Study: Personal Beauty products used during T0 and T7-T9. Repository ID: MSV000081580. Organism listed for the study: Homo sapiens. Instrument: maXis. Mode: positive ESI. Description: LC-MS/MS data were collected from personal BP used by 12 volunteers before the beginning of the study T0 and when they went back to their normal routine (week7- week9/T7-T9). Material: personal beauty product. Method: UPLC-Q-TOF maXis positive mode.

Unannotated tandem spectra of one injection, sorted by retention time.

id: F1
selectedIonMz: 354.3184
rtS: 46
peak_list:
  107.856: 32
  141.126: 23
  157.086: 34
  162.892: 21
  173.055: 20
  179.884: 17
  191.064: 67
  207.060: 25
  209.066: 27
  219.055: 100
  221.060: 29
  225.901: 19
  232.089: 21
  237.064: 98
  238.066: 26
  239.009: 28
  241.060: 22
  299.922: 24
  301.898: 23
  307.143: 27
  308.134: 23
  310.021: 20

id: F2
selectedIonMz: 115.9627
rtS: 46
peak_list:
  96.036: 59
  96.876: 12
  105.037: 100
  114.038: 47

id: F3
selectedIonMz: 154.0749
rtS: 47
peak_list:
  91.053: 45
  96.032: 36
  105.039: 100
  111.002: 43
  113.965: 43
  117.930: 35
  118.091: 27
  134.040: 29
  145.069: 30
  145.935: 43
  154.073: 61

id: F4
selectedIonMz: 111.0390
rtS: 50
peak_list:
  79.016: 72
  87.003: 52
  88.025: 52
  91.000: 34
  99.013: 100
  101.091: 13

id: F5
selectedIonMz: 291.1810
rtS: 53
peak_list:
  95.111: 13
  123.042: 10
  157.084: 100
  158.086: 25
  161.059: 13
  162.063: 10
  179.073: 27
  198.990: 10
  199.201: 14
  207.034: 10
  265.072: 8
  266.917: 10

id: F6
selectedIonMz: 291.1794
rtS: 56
peak_list:
  90.934: 10
  157.083: 100
  157.902: 5
  158.087: 20
  159.884: 6
  160.093: 7
  161.061: 5
  162.062: 8
  167.903: 7
  179.071: 11
  188.152: 7
  209.070: 10
  237.153: 5
  245.027: 5
  245.974: 11
  247.044: 6
  248.891: 6
  275.009: 10

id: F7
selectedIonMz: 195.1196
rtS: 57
peak_list:
  117.089: 83
  151.083: 71
  152.111: 46
  155.079: 87
  165.051: 50
  166.982: 54
  171.037: 90
  195.122: 100

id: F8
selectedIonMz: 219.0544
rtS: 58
peak_list:
  113.965: 28
  115.005: 46
  141.051: 56
  141.963: 61
  151.026: 42
  153.088: 28
  177.090: 42
  189.050: 63
  189.786: 25
  191.059: 41
  194.948: 35
  209.075: 76
  211.073: 57
  219.055: 100

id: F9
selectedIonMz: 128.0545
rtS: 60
peak_list:
  96.124: 23
  105.039: 95
  110.012: 63
  111.116: 79
  114.044: 100
  115.005: 56
  116.028: 70

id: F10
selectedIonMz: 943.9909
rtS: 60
peak_list:
  132.118: 37
  157.079: 32
  158.963: 29
  424.762: 25
  471.958: 23
  484.955: 24
  499.035: 20
  527.793: 28
  527.962: 29
  555.612: 26
  586.999: 49
  605.821: 19
  618.832: 15
  639.023: 27
  661.796: 19
  688.891: 42
  759.948: 36
  767.006: 20
  777.209: 19
  890.788: 20
  911.916: 28
  943.994: 100

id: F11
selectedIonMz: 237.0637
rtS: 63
peak_list:
  115.007: 33
  133.080: 35
  173.052: 33
  175.061: 24
  189.042: 31
  191.053: 26
  192.055: 24
  195.100: 29
  208.039: 61
  209.070: 32
  213.968: 34
  215.042: 25
  216.040: 29
  218.975: 24
  219.055: 100
  219.953: 24
  221.054: 37
  226.080: 30
  237.064: 31

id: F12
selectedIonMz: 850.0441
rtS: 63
peak_list:
  248.910: 30
  258.955: 21
  299.943: 29
  306.941: 32
  317.929: 23
  383.940: 24
  516.071: 23
  548.978: 24
  563.956: 21
  564.972: 37
  567.413: 32
  591.965: 20
  599.365: 30
  613.887: 28
  619.055: 27
  624.915: 29
  655.986: 30
  789.992: 28
  807.995: 100
  808.075: 23
  808.177: 25
  850.048: 35

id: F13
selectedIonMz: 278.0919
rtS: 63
peak_list:
  95.018: 27
  112.988: 35
  149.019: 34
  157.975: 44
  167.033: 37
  173.051: 59
  183.004: 54
  189.042: 37
  191.061: 32
  193.098: 32
  200.927: 30
  219.055: 100
  233.136: 78
  234.119: 32
  237.036: 28
  237.065: 38
  238.062: 34
  238.112: 27
  243.008: 39
  249.205: 32
  261.173: 33
  272.936: 31

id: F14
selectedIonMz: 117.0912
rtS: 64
peak_list:
  93.035: 65
  99.044: 65
  105.041: 100
  114.047: 18
  117.092: 96

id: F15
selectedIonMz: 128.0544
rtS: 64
peak_list:
  93.037: 63
  96.030: 43
  105.038: 66
  110.961: 45
  111.078: 36
  114.042: 100
  115.007: 38
  116.026: 53
  116.904: 10
  117.047: 50
  126.059: 67

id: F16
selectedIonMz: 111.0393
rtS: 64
peak_list:
  79.019: 50
  87.507: 37
  96.856: 26
  98.510: 100
  99.007: 29
  99.531: 41
  108.518: 52
  108.538: 37

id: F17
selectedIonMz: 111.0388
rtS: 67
peak_list:
  79.018: 88
  82.022: 30
  87.005: 100
  97.027: 70
  98.051: 45
  98.858: 59
  99.014: 89
  100.099: 26
  103.943: 29
  109.042: 67

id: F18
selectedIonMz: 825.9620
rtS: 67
peak_list:
  203.917: 33
  219.049: 21
  229.947: 26
  254.927: 46
  265.898: 25
  299.922: 17
  359.901: 19
  401.187: 20
  445.948: 22
  479.773: 9
  497.047: 22
  504.784: 19
  540.996: 30
  566.764: 18
  614.931: 30
  651.079: 18
  725.386: 19
  774.916: 21
  824.032: 15
  825.969: 100

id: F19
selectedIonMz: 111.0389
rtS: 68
peak_list:
  78.002: 60
  79.016: 75
  87.003: 71
  88.026: 80
  96.009: 57
  97.032: 57
  99.012: 100

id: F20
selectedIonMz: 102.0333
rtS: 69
peak_list:
  78.995: 44
  79.018: 46
  88.024: 54
  97.028: 100
  97.044: 52
  99.903: 28

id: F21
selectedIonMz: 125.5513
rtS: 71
peak_list:
  106.964: 100
  108.920: 98
  108.963: 80

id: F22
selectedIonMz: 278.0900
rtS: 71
peak_list:
  102.058: 43
  115.005: 25
  130.962: 12
  130.981: 28
  135.108: 37
  141.098: 31
  157.086: 41
  173.047: 29
  174.082: 26
  179.098: 24
  189.045: 32
  191.059: 37
  205.014: 26
  207.028: 26
  209.073: 31
  219.052: 100
  231.938: 30
  232.974: 24
  233.138: 27
  237.064: 57
  238.090: 24
  259.973: 36

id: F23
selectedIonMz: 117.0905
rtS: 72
peak_list:
  99.040: 22
  105.034: 44
  114.043: 72
  117.089: 100

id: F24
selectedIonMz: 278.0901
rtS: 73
peak_list:
  86.071: 47
  91.051: 49
  115.007: 88
  129.090: 35
  143.112: 33
  145.014: 43
  149.024: 66
  161.121: 33
  173.039: 28
  191.058: 36
  192.061: 41
  195.047: 27
  203.029: 34
  209.067: 35
  219.052: 100
  220.057: 37
  224.997: 44
  232.089: 32
  233.138: 34
  237.030: 30
  237.066: 60
  254.055: 35

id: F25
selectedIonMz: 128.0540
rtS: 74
peak_list:
  79.057: 60
  97.033: 50
  105.036: 91
  106.039: 40
  114.042: 97
  115.007: 36
  117.048: 32
  126.054: 100

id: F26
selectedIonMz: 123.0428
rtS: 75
peak_list:
  79.020: 34
  81.069: 32
  82.015: 23
  88.023: 34
  91.027: 38
  97.029: 100
  100.034: 38
  100.109: 10
  102.030: 38
  109.037: 41
  123.041: 14

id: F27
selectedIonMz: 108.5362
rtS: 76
peak_list:
  87.003: 100
  96.034: 76
  106.945: 42

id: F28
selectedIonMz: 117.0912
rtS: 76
peak_list:
  105.039: 100
  114.045: 100
  114.062: 64
  114.137: 41

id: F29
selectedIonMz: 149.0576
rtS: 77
peak_list:
  87.026: 99
  96.034: 75
  105.034: 88
  114.047: 100
  115.007: 61
  128.052: 80
  135.025: 58
  137.061: 79
  149.061: 90

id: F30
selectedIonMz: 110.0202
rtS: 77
peak_list:
  79.016: 100
  86.005: 76
  96.011: 89
  97.025: 73

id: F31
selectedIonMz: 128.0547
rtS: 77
peak_list:
  105.037: 59
  107.038: 34
  109.030: 27
  114.043: 100
  116.028: 30
  126.019: 5

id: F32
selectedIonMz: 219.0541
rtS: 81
peak_list:
  87.039: 52
  113.060: 82
  115.112: 49
  131.003: 72
  143.996: 30
  149.985: 94
  154.076: 44
  173.050: 94
  189.047: 83
  191.009: 28
  191.056: 37
  194.948: 100
  199.953: 45
  209.070: 38
  210.969: 49

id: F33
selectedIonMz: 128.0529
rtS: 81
peak_list:
  99.046: 58
  105.039: 100
  114.056: 55
  116.007: 61
  117.048: 48

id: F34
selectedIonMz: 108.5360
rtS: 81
peak_list:
  77.998: 100
  90.949: 70
  98.014: 75

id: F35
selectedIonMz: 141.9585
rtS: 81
peak_list:
  82.024: 100
  106.970: 58

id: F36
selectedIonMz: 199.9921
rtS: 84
peak_list:
  97.968: 55
  128.948: 42
  158.074: 51
  158.959: 100
  159.972: 57
  181.121: 46
  181.938: 52

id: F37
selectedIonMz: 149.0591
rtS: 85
peak_list:
  84.959: 18
  114.043: 100
  117.052: 89
  130.018: 59
  132.003: 77

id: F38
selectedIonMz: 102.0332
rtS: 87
peak_list:
  88.022: 52
  88.112: 9
  89.025: 33
  97.028: 100

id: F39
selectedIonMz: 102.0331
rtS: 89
peak_list:
  79.018: 100
  85.029: 12
  88.024: 78
  97.027: 46

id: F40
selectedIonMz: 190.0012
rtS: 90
peak_list:
  84.963: 34
  98.955: 47
  136.963: 45
  148.072: 60
  148.971: 30
  149.975: 40
  163.034: 40
  167.976: 100
  167.998: 45

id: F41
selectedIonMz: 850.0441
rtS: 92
peak_list:
  126.050: 28
  175.983: 26
  245.943: 20
  245.992: 19
  291.177: 16
  299.926: 24
  372.984: 16
  403.939: 21
  411.954: 24
  442.006: 21
  451.959: 20
  523.645: 22
  540.857: 23
  543.996: 29
  564.962: 21
  574.991: 21
  632.182: 19
  757.763: 28
  808.001: 100
  810.009: 19
  810.167: 23
  850.050: 33

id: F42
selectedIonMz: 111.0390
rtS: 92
peak_list:
  87.004: 85
  88.021: 14
  91.025: 16
  95.045: 53
  96.011: 67
  99.010: 100
  99.111: 31
  108.019: 57

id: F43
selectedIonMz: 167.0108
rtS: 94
peak_list:
  98.951: 44
  113.041: 94
  142.979: 100
  144.959: 84
  149.968: 71

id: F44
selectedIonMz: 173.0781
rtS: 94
peak_list:
  126.998: 12
  128.033: 45
  131.929: 35
  133.930: 21
  140.023: 57
  150.011: 39
  153.957: 26
  158.022: 40
  173.077: 100

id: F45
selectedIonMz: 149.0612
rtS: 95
peak_list:
  84.959: 46
  125.553: 62
  132.003: 100
  149.064: 30

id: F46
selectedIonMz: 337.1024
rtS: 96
peak_list:
  133.084: 37
  133.960: 19
  237.082: 42
  237.159: 38
  250.931: 45
  251.930: 26
  259.115: 29
  274.897: 26
  298.292: 12
  303.305: 17
  311.072: 30
  319.277: 32
  326.910: 19
  333.691: 23
  334.403: 67
  337.107: 100

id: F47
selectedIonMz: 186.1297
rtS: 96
peak_list:
  95.082: 55
  107.087: 100
  113.963: 45
  121.067: 63
  139.060: 73
  142.188: 19
  143.994: 63
  144.012: 81
  145.105: 61
  146.959: 15
  154.056: 44
  162.004: 72
  170.118: 45
  179.980: 76
  181.118: 51

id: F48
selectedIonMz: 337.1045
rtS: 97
peak_list:
  171.032: 17
  221.122: 20
  266.060: 17
  283.936: 18
  294.074: 31
  304.873: 27
  306.767: 22
  309.741: 3
  325.807: 27
  337.101: 100

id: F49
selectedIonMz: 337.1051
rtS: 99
peak_list:
  101.059: 52
  131.006: 46
  239.055: 28
  309.031: 32
  335.193: 42
  337.103: 100

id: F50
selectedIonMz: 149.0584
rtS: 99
peak_list:
  107.953: 40
  116.970: 29
  118.009: 65
  149.057: 100

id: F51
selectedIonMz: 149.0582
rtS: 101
peak_list:
  96.029: 100
  105.034: 89
  112.957: 98
  122.069: 56
  131.977: 69
  149.060: 84

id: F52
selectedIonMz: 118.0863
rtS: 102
peak_list:
  118.087: 100
  118.119: 24

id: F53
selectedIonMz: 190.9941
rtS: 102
peak_list:
  95.082: 31
  98.953: 18
  107.959: 28
  111.042: 32
  126.949: 31
  132.963: 32
  135.964: 30
  139.983: 31
  143.996: 28
  147.027: 21
  148.969: 33
  154.963: 34
  155.069: 32
  166.982: 34
  167.979: 100
  168.022: 40
  172.953: 36

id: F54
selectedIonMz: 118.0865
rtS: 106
peak_list:
  99.950: 15
  118.086: 100

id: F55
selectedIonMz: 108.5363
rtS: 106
peak_list:
  77.995: 31
  82.999: 100
  87.002: 96
  90.945: 42
  97.034: 14

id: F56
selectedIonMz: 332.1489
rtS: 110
peak_list:
  149.062: 100
  150.065: 81
  247.998: 66
  303.046: 73
  310.904: 63
  327.054: 66

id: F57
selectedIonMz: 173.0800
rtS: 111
peak_list:
  88.015: 28
  107.085: 37
  137.133: 36
  143.998: 23
  150.021: 32
  155.067: 21
  173.078: 100

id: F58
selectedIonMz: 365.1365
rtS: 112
peak_list:
  157.121: 34
  244.103: 65
  287.006: 41
  304.970: 30
  319.026: 27
  324.026: 33
  325.137: 49
  365.134: 100

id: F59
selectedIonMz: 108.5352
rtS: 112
peak_list:
  96.007: 23
  97.511: 30
  98.511: 100

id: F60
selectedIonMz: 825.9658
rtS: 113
peak_list:
  227.164: 38
  263.911: 35
  307.105: 35
  313.897: 29
  341.016: 28
  341.049: 48
  359.901: 26
  372.869: 34
  387.086: 25
  437.130: 31
  502.977: 36
  530.083: 33
  629.849: 25
  663.009: 37
  696.347: 28
  711.972: 40
  731.159: 48
  734.775: 24
  743.428: 35
  757.478: 35
  822.025: 23
  825.963: 100

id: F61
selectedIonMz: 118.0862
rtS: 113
peak_list:
  80.951: 29
  91.226: 36
  92.692: 33
  101.003: 50
  107.520: 42
  118.089: 100

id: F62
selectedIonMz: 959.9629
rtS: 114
peak_list:
  175.030: 26
  239.085: 20
  451.253: 18
  487.085: 7
  547.056: 21
  559.951: 24
  566.868: 21
  637.335: 27
  638.746: 8
  669.289: 19
  696.835: 18
  713.947: 13
  751.069: 29
  809.081: 13
  825.963: 13
  842.534: 29
  868.372: 21
  921.999: 18
  957.987: 32
  958.136: 5
  959.964: 100

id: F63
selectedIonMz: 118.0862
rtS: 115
peak_list:
  117.041: 22
  118.087: 100
